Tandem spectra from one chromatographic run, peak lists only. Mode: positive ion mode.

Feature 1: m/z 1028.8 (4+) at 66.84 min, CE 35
519.0 (7), 739.8 (7), 883.4 (13), 942.9 (20), 950.5 (17), 970.0 (11), 1003.3 (8), 1010.5 (22), 1029.1 (10), 1075.1 (100), 1132.2 (32), 1141.5 (6), 1168.5 (13), 1196.9 (22)

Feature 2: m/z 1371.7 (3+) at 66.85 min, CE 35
1211.9 (45), 1232.9 (10), 1246.1 (21), 1261.6 (17), 1262.4 (27), 1318.5 (8), 1320.0 (7), 1419.4 (8), 1420.3 (8), 1477.4 (9), 1666.7 (12), 1667.7 (9), 1817.4 (100), 1868.6 (10)

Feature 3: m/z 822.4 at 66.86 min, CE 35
270.0 (8), 463.6 (15), 464.4 (34), 545.3 (8), 548.6 (12), 590.1 (11), 607.2 (34), 608.2 (100), 665.2 (7), 711.2 (10), 727.5 (15), 731.3 (9), 763.3 (21), 770.6 (10)

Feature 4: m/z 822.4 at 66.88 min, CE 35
358.3 (11), 463.5 (49), 464.7 (24), 590.4 (17), 608.1 (100), 608.8 (16), 660.5 (13), 697.5 (19), 720.1 (14), 769.5 (17), 770.4 (27), 790.4 (12), 805.1 (37), 805.9 (12)

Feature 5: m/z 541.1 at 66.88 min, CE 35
165.1 (26), 187.1 (41), 211.1 (22), 213.0 (17), 229.1 (56), 231.0 (100), 255.1 (99), 273.1 (45), 279.1 (17), 359.1 (52), 377.2 (98), 495.3 (24), 522.9 (63), 523.5 (21)

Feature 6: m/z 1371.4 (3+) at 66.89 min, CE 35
1203.7 (8), 1211.7 (57), 1212.4 (14), 1245.9 (20), 1262.0 (23), 1311.6 (14), 1319.0 (13), 1419.7 (9), 1550.8 (8), 1667.5 (17), 1816.3 (18), 1817.1 (100), 1817.8 (19), 1868.3 (9)

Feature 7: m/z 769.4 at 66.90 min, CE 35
254.4 (23), 395.6 (28), 480.7 (28), 556.1 (39), 558.3 (35), 560.7 (29), 608.5 (24), 674.5 (38), 680.5 (80), 689.0 (25), 696.5 (23), 728.1 (27), 751.5 (31), 752.5 (100)

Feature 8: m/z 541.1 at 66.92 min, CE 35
185.2 (15), 211.2 (26), 213.1 (25), 229.1 (46), 231.0 (100), 255.1 (82), 273.1 (45), 339.3 (17), 341.2 (15), 359.1 (35), 377.2 (99), 409.4 (16), 522.4 (15), 523.2 (72)

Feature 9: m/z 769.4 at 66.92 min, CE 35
281.5 (91), 387.3 (49), 430.1 (37), 506.3 (60), 573.1 (52), 590.3 (86), 608.6 (90), 630.1 (58), 633.6 (34), 636.5 (44), 680.2 (51), 722.9 (57), 746.5 (100), 752.3 (78)

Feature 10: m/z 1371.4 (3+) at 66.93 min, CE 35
579.5 (11), 1211.6 (15), 1212.3 (100), 1246.0 (17), 1262.0 (30), 1263.0 (32), 1319.7 (16), 1609.9 (11), 1667.6 (25), 1668.6 (11), 1817.0 (30), 1817.6 (62), 1818.3 (46), 1868.5 (11)

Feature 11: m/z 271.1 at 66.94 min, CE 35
119.1 (4), 121.1 (4), 143.0 (7), 147.1 (5), 152.9 (25), 193.3 (6), 203.0 (52), 225.1 (22), 229.1 (19), 235.3 (8), 243.1 (12), 252.4 (11), 253.1 (87), 271.1 (100)

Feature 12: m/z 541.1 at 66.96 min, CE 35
211.0 (33), 213.0 (10), 227.2 (14), 229.0 (31), 231.1 (28), 255.0 (100), 267.2 (10), 273.1 (41), 315.2 (13), 359.0 (27), 377.1 (81), 479.4 (12), 481.5 (17), 523.1 (56)

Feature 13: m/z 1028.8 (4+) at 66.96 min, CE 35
653.9 (29), 724.0 (28), 813.1 (28), 824.2 (30), 848.1 (44), 916.8 (38), 925.2 (54), 926.1 (33), 950.9 (67), 996.3 (80), 1003.8 (37), 1010.0 (49), 1064.9 (100), 1416.6 (41)

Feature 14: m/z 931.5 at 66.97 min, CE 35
647.4 (6), 679.5 (10), 733.2 (2), 751.4 (10), 769.3 (100), 793.4 (4), 877.3 (4), 895.5 (7)

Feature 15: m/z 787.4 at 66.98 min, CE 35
270.9 (24), 287.2 (100), 398.5 (16), 465.4 (22), 611.2 (12), 625.4 (40), 650.9 (16), 653.6 (19), 657.6 (14), 679.3 (15), 738.2 (25), 741.4 (21), 754.7 (12), 769.4 (44)

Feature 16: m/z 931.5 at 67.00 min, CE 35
647.3 (7), 679.5 (11), 751.4 (8), 769.3 (100), 793.4 (4), 877.5 (4), 895.5 (5), 913.3 (3)

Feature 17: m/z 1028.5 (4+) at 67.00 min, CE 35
775.6 (63), 815.1 (100), 865.5 (37), 888.1 (62), 889.4 (45), 950.7 (39), 993.6 (38), 998.6 (45), 1010.3 (38), 1011.4 (66), 1132.4 (37), 1168.0 (62), 1282.6 (35), 1439.9 (62)

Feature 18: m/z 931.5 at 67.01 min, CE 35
647.7 (3), 648.4 (6), 679.6 (4), 680.5 (9), 752.3 (11), 769.4 (23), 770.3 (100), 794.4 (4), 878.5 (4), 896.4 (7), 914.4 (4)

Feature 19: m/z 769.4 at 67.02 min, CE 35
463.1 (15), 464.5 (15), 571.7 (13), 590.5 (16), 602.6 (17), 607.4 (13), 608.4 (37), 648.2 (14), 706.6 (14), 716.5 (15), 729.1 (32), 734.5 (22), 735.4 (18), 752.4 (100)

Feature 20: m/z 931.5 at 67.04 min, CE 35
647.4 (8), 679.4 (12), 751.4 (9), 769.4 (100), 793.5 (4), 811.3 (3), 877.5 (5), 895.4 (5)

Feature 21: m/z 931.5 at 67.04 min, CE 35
647.5 (2), 648.4 (6), 679.4 (4), 680.4 (10), 751.6 (2), 752.4 (9), 769.6 (31), 770.4 (100), 794.4 (5), 812.5 (3), 860.5 (2), 878.5 (8), 896.5 (8), 914.4 (2)

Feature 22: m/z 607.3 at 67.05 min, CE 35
249.3 (7), 267.3 (8), 269.1 (7), 271.1 (100), 321.1 (11), 339.2 (18), 377.3 (8), 395.3 (39), 411.3 (6), 463.2 (17), 475.1 (77), 533.3 (9), 571.4 (12), 589.3 (35)

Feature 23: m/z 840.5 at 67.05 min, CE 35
307.0 (23), 397.6 (47), 453.1 (66), 512.0 (38), 541.3 (87), 552.7 (31), 568.4 (21), 600.2 (53), 678.2 (100), 705.2 (93), 783.3 (76), 810.1 (74), 810.8 (73), 822.2 (84)

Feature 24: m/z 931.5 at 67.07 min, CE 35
630.3 (2), 648.3 (6), 679.3 (3), 680.4 (9), 752.4 (13), 769.5 (25), 770.5 (100), 794.4 (2), 812.4 (3), 878.4 (7), 896.5 (8), 914.4 (4)

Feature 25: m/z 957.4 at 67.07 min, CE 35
673.4 (7), 705.4 (4), 777.3 (12), 795.2 (100), 903.4 (3), 921.3 (5), 939.3 (4)

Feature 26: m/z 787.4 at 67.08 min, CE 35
271.3 (22), 287.1 (100), 413.1 (9), 473.2 (14), 488.1 (10), 552.8 (11), 583.3 (9), 635.4 (19), 651.2 (15), 657.5 (11), 683.6 (17), 689.4 (12), 741.3 (20), 769.3 (27)

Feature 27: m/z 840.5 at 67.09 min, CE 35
271.2 (24), 399.3 (29), 534.3 (25), 540.3 (42), 541.4 (94), 599.6 (39), 726.4 (23), 758.6 (35), 783.2 (69), 793.2 (29), 810.8 (91), 811.7 (100), 821.4 (27), 822.2 (39)

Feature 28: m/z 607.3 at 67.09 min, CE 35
267.2 (14), 269.2 (18), 271.1 (100), 285.1 (9), 339.4 (14), 395.2 (41), 463.3 (23), 475.2 (62), 479.2 (7), 507.3 (7), 533.1 (12), 553.3 (7), 571.3 (11), 589.2 (35)

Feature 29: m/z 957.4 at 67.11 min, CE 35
673.3 (7), 705.4 (8), 777.5 (9), 795.3 (100), 837.4 (3), 903.2 (3), 921.4 (5), 939.3 (4)

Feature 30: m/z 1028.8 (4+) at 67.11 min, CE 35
686.7 (49), 721.2 (63), 759.5 (60), 767.2 (68), 917.7 (54), 921.1 (74), 944.2 (71), 950.1 (56), 981.2 (74), 992.5 (76), 1010.3 (63), 1075.4 (100), 1138.3 (49), 1282.1 (46)

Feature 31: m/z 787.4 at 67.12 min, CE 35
287.1 (100), 297.5 (11), 300.3 (10), 354.6 (15), 453.2 (11), 562.0 (11), 581.3 (13), 625.1 (16), 653.6 (20), 654.8 (13), 691.6 (25), 750.9 (13), 759.4 (17), 769.1 (33)

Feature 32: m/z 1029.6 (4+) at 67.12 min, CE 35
471.2 (20), 789.5 (24), 853.1 (19), 885.6 (32), 895.8 (20), 927.4 (33), 982.1 (22), 982.7 (55), 983.5 (33), 984.9 (30), 1075.4 (51), 1076.2 (100), 1077.1 (26), 1169.1 (60)

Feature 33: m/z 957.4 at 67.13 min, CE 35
673.3 (2), 674.4 (6), 706.4 (6), 777.2 (3), 778.4 (15), 795.3 (14), 796.3 (100), 820.3 (2), 838.3 (4), 904.4 (5), 922.3 (6), 940.5 (5)

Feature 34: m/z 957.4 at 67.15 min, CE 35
673.2 (6), 705.4 (7), 777.2 (11), 795.3 (100), 837.4 (3), 903.2 (3), 921.2 (5), 939.4 (2)

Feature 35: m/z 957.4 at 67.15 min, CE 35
673.2 (2), 674.4 (9), 706.3 (5), 777.4 (4), 778.4 (24), 795.6 (45), 796.4 (100), 838.3 (5), 904.5 (5), 922.4 (6), 940.3 (6)

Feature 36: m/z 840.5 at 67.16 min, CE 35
321.5 (15), 540.6 (29), 541.4 (100), 542.5 (22), 571.3 (16), 599.2 (28), 600.1 (14), 691.4 (19), 736.4 (15), 783.1 (42), 810.5 (69), 811.4 (73), 812.5 (28), 817.5 (25)

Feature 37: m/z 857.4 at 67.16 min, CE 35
573.3 (4), 605.4 (12), 677.3 (10), 694.7 (8), 695.3 (100), 719.3 (3), 785.4 (2), 803.4 (3), 821.3 (6), 839.3 (4)

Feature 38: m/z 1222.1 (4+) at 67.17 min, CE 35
767.5 (12), 878.0 (23), 897.3 (19), 978.0 (20), 990.0 (57), 1059.4 (100), 1090.0 (95), 1091.1 (31), 1117.9 (12), 1221.9 (93), 1274.5 (15), 1379.9 (13), 1485.8 (16), 1491.4 (57)

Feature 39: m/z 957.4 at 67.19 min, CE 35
673.4 (4), 674.5 (5), 706.3 (5), 778.4 (14), 795.5 (29), 796.4 (100), 820.4 (2), 838.4 (3), 904.3 (2), 922.4 (7), 940.4 (3)

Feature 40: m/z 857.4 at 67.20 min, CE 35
573.4 (4), 605.3 (9), 659.4 (3), 677.4 (7), 695.3 (100), 719.5 (2), 803.6 (3), 821.4 (5), 839.3 (3)

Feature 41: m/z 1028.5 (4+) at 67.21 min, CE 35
719.8 (33), 938.7 (71), 950.3 (14), 959.2 (49), 1008.9 (16), 1010.6 (17), 1011.5 (63), 1090.0 (22), 1168.2 (100), 1206.5 (62), 1283.0 (38)

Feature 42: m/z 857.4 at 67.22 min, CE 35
573.4 (4), 605.3 (10), 659.4 (2), 677.4 (9), 695.3 (100), 719.5 (2), 803.4 (4), 821.4 (4), 839.3 (3)

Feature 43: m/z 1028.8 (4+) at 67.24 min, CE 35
455.3 (25), 849.8 (22), 867.4 (60), 880.8 (35), 889.5 (34), 895.6 (26), 960.1 (26), 992.6 (28), 1011.4 (34), 1012.1 (39), 1168.4 (100), 1262.9 (34), 1282.6 (71), 1516.4 (71)

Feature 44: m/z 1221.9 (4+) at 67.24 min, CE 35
878.1 (38), 890.1 (23), 897.4 (50), 977.9 (21), 990.1 (37), 1059.3 (89), 1090.0 (100), 1175.8 (26), 1221.9 (55), 1274.6 (16), 1442.2 (17), 1484.6 (39), 1485.3 (19), 1490.6 (38)

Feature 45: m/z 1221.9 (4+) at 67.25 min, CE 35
878.1 (19), 879.2 (15), 897.5 (30), 929.5 (15), 989.9 (81), 1063.5 (15), 1090.1 (98), 1090.9 (16), 1221.9 (100), 1275.3 (22), 1370.2 (16), 1485.7 (33), 1491.4 (40), 1492.1 (18)

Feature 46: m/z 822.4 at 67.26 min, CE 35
373.4 (3), 445.3 (4), 463.2 (32), 529.5 (2), 558.5 (2), 589.5 (4), 607.3 (100), 608.0 (2), 617.6 (3), 733.4 (5), 751.4 (4), 769.1 (15), 804.4 (3)

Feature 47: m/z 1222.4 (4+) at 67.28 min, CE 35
777.9 (18), 978.9 (26), 990.0 (56), 991.1 (18), 1059.4 (50), 1090.1 (84), 1091.4 (51), 1114.2 (18), 1222.0 (95), 1236.3 (26), 1274.6 (100), 1407.9 (58), 1485.4 (29), 1491.9 (33)

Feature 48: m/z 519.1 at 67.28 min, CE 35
271.0 (100), 433.2 (23), 475.2 (4), 501.2 (3)

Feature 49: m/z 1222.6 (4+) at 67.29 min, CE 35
978.0 (23), 990.1 (21), 991.1 (20), 995.2 (18), 1090.0 (100), 1091.1 (19), 1175.9 (32), 1258.9 (22), 1274.5 (19), 1369.8 (14), 1408.3 (60), 1477.3 (14), 1485.5 (59), 1491.6 (80)

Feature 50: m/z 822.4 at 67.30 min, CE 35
445.4 (8), 463.2 (43), 589.6 (6), 601.2 (3), 607.2 (100), 625.6 (4), 642.6 (3), 656.0 (2), 706.8 (8), 751.5 (7), 766.0 (4), 769.0 (8), 775.8 (4), 804.3 (4)

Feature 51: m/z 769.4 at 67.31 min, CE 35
371.4 (8), 377.3 (11), 429.6 (14), 463.3 (8), 481.2 (7), 487.2 (8), 496.5 (10), 557.3 (9), 573.5 (7), 607.4 (31), 639.2 (9), 733.2 (13), 751.4 (100), 759.8 (9)

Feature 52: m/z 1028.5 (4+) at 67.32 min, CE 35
685.8 (28), 807.4 (36), 835.2 (41), 853.2 (49), 866.8 (33), 887.7 (30), 889.9 (49), 895.5 (41), 953.1 (100), 982.6 (48), 1010.0 (56), 1139.5 (62), 1160.5 (30), 1168.8 (63)

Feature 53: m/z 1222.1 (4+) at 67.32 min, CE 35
417.8 (17), 878.0 (15), 879.1 (19), 889.9 (46), 978.0 (47), 990.1 (81), 1059.2 (32), 1090.0 (57), 1222.1 (100), 1274.0 (36), 1369.6 (27), 1441.4 (49), 1491.0 (83), 1520.5 (14)

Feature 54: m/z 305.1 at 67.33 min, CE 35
203.0 (100), 287.1 (2)

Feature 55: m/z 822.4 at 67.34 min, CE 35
371.4 (4), 445.4 (13), 463.3 (67), 535.3 (4), 589.5 (9), 607.3 (100), 607.9 (4), 625.1 (4), 646.3 (19), 660.5 (4), 751.4 (14), 769.2 (31), 804.4 (17), 805.3 (4)

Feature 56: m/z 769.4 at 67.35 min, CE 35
269.2 (17), 271.0 (7), 395.3 (9), 463.2 (14), 511.3 (7), 535.5 (7), 553.6 (9), 571.2 (9), 589.5 (12), 607.3 (38), 679.5 (7), 715.4 (7), 733.3 (23), 751.4 (100)

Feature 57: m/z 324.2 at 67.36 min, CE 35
212.1 (3), 268.2 (100)

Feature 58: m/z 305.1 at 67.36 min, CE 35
203.0 (100)

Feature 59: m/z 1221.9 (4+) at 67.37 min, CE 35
778.0 (21), 878.0 (13), 890.1 (11), 891.2 (12), 978.2 (13), 990.0 (44), 990.9 (16), 1090.1 (97), 1091.2 (18), 1114.2 (31), 1222.0 (100), 1484.8 (36), 1490.4 (36), 1491.3 (55)

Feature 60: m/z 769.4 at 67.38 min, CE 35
331.3 (25), 341.6 (11), 427.3 (12), 463.2 (25), 553.3 (10), 571.3 (14), 589.1 (20), 607.4 (38), 693.2 (9), 709.3 (20), 731.7 (15), 733.5 (13), 751.3 (100), 751.9 (12)

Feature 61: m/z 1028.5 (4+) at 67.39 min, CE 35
822.5 (67), 849.7 (49), 864.5 (67), 867.5 (26), 881.8 (24), 889.6 (100), 933.0 (58), 950.8 (97), 982.8 (66), 1013.3 (24), 1066.6 (55), 1103.6 (50), 1283.1 (35), 1946.4 (25)

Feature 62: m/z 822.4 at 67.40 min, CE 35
427.5 (38), 463.5 (45), 591.4 (39), 607.6 (88), 608.5 (83), 621.9 (36), 693.9 (77), 752.2 (48), 757.4 (54), 770.2 (41), 775.0 (100), 776.8 (39), 787.2 (59), 805.1 (52)

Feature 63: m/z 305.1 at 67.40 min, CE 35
203.0 (100), 287.2 (2)

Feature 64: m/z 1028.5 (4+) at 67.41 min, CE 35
519.0 (23), 539.2 (14), 686.4 (26), 774.7 (36), 830.3 (14), 867.1 (28), 888.9 (47), 898.0 (25), 1009.9 (23), 1131.8 (19), 1139.2 (14), 1167.9 (100), 1261.8 (23), 1282.3 (27)

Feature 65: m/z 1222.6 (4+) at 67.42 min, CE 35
878.1 (17), 990.0 (11), 1063.4 (8), 1090.1 (18), 1268.1 (8), 1274.8 (48), 1370.1 (19), 1408.3 (17), 1435.7 (14), 1441.5 (10), 1442.4 (26), 1485.5 (14), 1491.4 (100), 1492.2 (11)

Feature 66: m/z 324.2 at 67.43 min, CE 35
212.1 (3), 268.2 (100)

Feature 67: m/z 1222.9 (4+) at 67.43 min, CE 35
1089.9 (17), 1091.0 (29), 1114.7 (15), 1274.2 (15), 1275.0 (65), 1275.8 (21), 1346.7 (15), 1397.0 (22), 1408.4 (73), 1442.3 (29), 1443.0 (20), 1485.9 (40), 1491.4 (73), 1492.1 (100)

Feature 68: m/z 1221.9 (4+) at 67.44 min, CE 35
619.3 (7), 647.6 (8), 655.0 (10), 666.4 (10), 878.0 (32), 890.1 (17), 977.9 (21), 990.0 (28), 1090.1 (100), 1222.0 (34), 1274.2 (22), 1465.3 (10), 1490.6 (10), 1491.8 (9)

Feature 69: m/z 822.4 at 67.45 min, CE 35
253.1 (11), 341.5 (13), 463.3 (29), 464.4 (20), 497.1 (31), 607.3 (50), 608.3 (100), 701.4 (15), 747.4 (22), 752.4 (13), 763.3 (13), 786.8 (35), 805.5 (19), 822.5 (15)

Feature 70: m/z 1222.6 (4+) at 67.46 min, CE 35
776.7 (15), 991.0 (17), 1090.0 (85), 1091.1 (19), 1114.2 (19), 1176.5 (16), 1180.4 (25), 1275.0 (100), 1370.3 (34), 1408.5 (62), 1442.2 (62), 1485.4 (43), 1491.1 (17), 1491.8 (62)

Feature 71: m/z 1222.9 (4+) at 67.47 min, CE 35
778.0 (8), 990.0 (12), 1077.5 (9), 1090.1 (14), 1091.1 (9), 1275.0 (51), 1370.3 (9), 1408.5 (30), 1442.9 (8), 1480.1 (9), 1485.3 (8), 1486.3 (10), 1491.8 (100), 1492.5 (13)

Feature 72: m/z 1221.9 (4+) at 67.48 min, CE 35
766.6 (13), 878.3 (8), 879.1 (9), 977.6 (23), 990.0 (36), 1063.0 (11), 1090.0 (100), 1090.8 (9), 1222.0 (22), 1370.2 (9), 1473.2 (16), 1490.4 (40), 1491.5 (18), 1617.9 (11)

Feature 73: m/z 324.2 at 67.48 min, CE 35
212.0 (3), 268.1 (100)

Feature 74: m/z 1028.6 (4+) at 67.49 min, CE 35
461.1 (48), 477.1 (73), 589.4 (44), 678.5 (93), 703.7 (78), 774.4 (100), 866.3 (76), 879.5 (32), 935.6 (24), 966.8 (58), 983.4 (34), 1193.2 (74), 1211.6 (76), 1283.3 (63)

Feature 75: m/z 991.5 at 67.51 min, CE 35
501.3 (2), 577.4 (3), 663.2 (4), 681.4 (54), 699.4 (14), 753.3 (3), 793.5 (3), 811.5 (10), 828.8 (15), 829.4 (100), 843.2 (9), 861.2 (10), 915.4 (4), 973.4 (9)

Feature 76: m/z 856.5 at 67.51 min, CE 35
520.3 (30), 550.4 (27), 568.5 (53), 586.7 (34), 694.1 (58), 694.9 (44), 726.9 (41), 797.0 (57), 802.6 (26), 806.8 (30), 810.5 (39), 820.4 (51), 838.5 (63), 846.9 (100)

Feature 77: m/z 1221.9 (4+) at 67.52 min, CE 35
878.2 (47), 897.2 (13), 978.0 (20), 979.0 (12), 989.8 (52), 1059.3 (16), 1062.3 (10), 1089.9 (100), 1222.0 (34), 1273.9 (18), 1407.3 (17), 1490.7 (54), 1491.3 (13), 1910.6 (16)

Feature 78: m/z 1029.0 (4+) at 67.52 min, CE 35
559.6 (25), 587.3 (17), 634.3 (31), 896.6 (41), 909.8 (26), 950.4 (99), 959.0 (88), 969.6 (24), 994.9 (17), 1011.7 (100), 1168.3 (49), 1197.3 (41), 1261.4 (22), 1405.8 (65)

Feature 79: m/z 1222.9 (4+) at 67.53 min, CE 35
663.1 (9), 890.2 (10), 1114.6 (8), 1115.2 (8), 1180.5 (17), 1269.3 (19), 1275.0 (48), 1370.5 (13), 1408.0 (11), 1408.9 (14), 1442.5 (23), 1480.2 (15), 1485.9 (26), 1492.0 (100)

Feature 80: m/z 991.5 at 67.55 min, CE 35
501.5 (2), 663.5 (6), 681.4 (43), 699.3 (13), 753.4 (3), 793.3 (2), 811.3 (16), 829.3 (100), 843.3 (12), 861.3 (7), 915.5 (2), 973.3 (4)

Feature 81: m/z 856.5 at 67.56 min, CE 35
309.9 (43), 335.2 (39), 353.2 (35), 405.5 (63), 469.1 (37), 497.5 (100), 549.4 (43), 566.2 (91), 659.3 (55), 694.9 (35), 707.1 (51), 820.4 (55), 821.5 (97), 838.6 (57)

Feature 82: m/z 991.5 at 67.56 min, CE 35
663.5 (4), 664.4 (5), 681.4 (21), 682.4 (58), 699.2 (3), 700.3 (17), 708.3 (3), 754.4 (5), 812.4 (18), 829.8 (54), 830.4 (100), 844.2 (13), 862.3 (7), 974.4 (10)

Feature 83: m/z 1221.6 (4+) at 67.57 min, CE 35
657.8 (6), 662.6 (5), 667.0 (5), 766.0 (5), 766.9 (8), 777.8 (7), 856.2 (5), 878.1 (14), 890.0 (13), 897.6 (6), 990.1 (23), 1089.9 (100), 1319.1 (6), 1407.5 (10)

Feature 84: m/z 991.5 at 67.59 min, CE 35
501.4 (2), 663.4 (7), 681.4 (43), 699.3 (14), 753.5 (3), 793.3 (3), 811.4 (11), 829.3 (100), 843.4 (9), 861.2 (6), 915.5 (3), 973.3 (4)

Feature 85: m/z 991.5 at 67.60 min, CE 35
664.5 (4), 681.4 (17), 682.4 (49), 699.3 (5), 700.4 (12), 740.4 (3), 754.5 (4), 812.5 (12), 829.4 (31), 830.3 (100), 844.4 (9), 862.4 (7), 916.0 (4), 974.3 (9)

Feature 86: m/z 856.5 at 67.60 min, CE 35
324.7 (61), 335.3 (36), 401.2 (54), 443.3 (31), 497.3 (70), 540.3 (43), 577.5 (33), 641.3 (36), 664.1 (56), 684.4 (71), 797.4 (41), 812.3 (34), 821.0 (100), 826.7 (34)

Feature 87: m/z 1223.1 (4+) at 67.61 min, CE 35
817.6 (15), 866.5 (18), 1091.1 (42), 1114.9 (42), 1176.6 (22), 1223.3 (21), 1275.3 (36), 1276.0 (17), 1295.5 (16), 1371.2 (20), 1409.0 (61), 1442.8 (41), 1492.2 (100), 1871.7 (16)

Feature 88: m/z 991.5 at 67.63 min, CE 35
664.4 (4), 681.5 (20), 682.4 (49), 699.3 (6), 700.3 (11), 754.5 (4), 794.5 (5), 812.4 (16), 829.7 (45), 830.4 (100), 843.7 (7), 844.4 (12), 862.3 (6), 974.4 (7)

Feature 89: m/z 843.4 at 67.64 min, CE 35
559.4 (9), 591.4 (26), 663.5 (7), 681.3 (100), 705.5 (3), 723.4 (4), 753.3 (4), 771.3 (2), 789.5 (6), 807.5 (7), 825.4 (4)

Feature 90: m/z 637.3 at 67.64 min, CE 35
195.0 (4), 209.1 (8), 291.2 (5), 301.2 (13), 303.1 (4), 359.2 (56), 385.4 (7), 403.3 (21), 439.2 (4), 489.2 (11), 505.2 (7), 507.2 (100), 561.2 (6), 619.3 (11)

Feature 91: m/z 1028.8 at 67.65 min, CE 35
726.2 (44), 750.5 (78), 764.3 (52), 884.9 (26), 888.8 (46), 898.2 (55), 950.7 (36), 980.6 (100), 981.9 (47), 984.3 (41), 992.3 (26), 1010.3 (52)

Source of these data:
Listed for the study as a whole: Petroselinum crispum, blank sample
Instrument: LTQ-FT (Thermo Fisher Scientific)
Sample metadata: treatment: greenhouse grown, 15N labeled; cultivar: Paramount; tissue: shoot; organism: Petroselinum crispum
Study: LC-MS analysis of parsley
